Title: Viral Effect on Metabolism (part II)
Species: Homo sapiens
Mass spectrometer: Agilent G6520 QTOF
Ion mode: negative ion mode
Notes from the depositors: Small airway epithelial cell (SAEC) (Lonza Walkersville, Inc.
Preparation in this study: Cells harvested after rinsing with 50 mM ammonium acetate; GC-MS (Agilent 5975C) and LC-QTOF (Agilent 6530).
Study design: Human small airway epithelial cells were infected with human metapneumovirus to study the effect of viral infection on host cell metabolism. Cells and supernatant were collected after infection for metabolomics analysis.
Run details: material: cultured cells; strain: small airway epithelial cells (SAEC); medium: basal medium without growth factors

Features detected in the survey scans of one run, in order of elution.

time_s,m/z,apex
1412,260.919,1.6e3
1413,176.930,2.7e3
1414,518.848,1.8e3
1414,196.932,1.3e3
1415,196.993,1.6e3
1417,364.889,1.3e3
1417,439.875,1.3e3
1419,440.871,2.5e3
1419,380.901,1.5e3
1419,220.066,1.3e3
1422,339.032,1.2e3
1424,121.130,1.4e3
1425,176.978,1.3e3
1426,325.023,1.7e3
1426,314.880,1.2e3
1426,254.906,2.1e3
1426,255.024,1.6e3
1426,297.028,1.5e3
1426,215.036,1.4e3
1426,254.021,1.3e3
1426,202.055,1.2e3
1430,263.039,2.0e3
1430,94.981,1.3e3
1430,391.245,1.4e3
1431,578.815,1.2e3
1432,461.286,1.2e3
1433,134.973,2.1e3
1433,1030.013,2.1e3
1433,448.265,1.4e3
1434,254.024,1.3e3
1434,312.896,1.1e3
1435,435.289,1.7e3
1437,397.864,2.4e3
1438,208.935,3.5e3
1438,339.031,1.2e3
1439,198.956,1.4e3
1439,463.283,1.2e3
1440,288.911,2.1e3
1442,435.285,1.7e3
1443,196.995,2.1e3
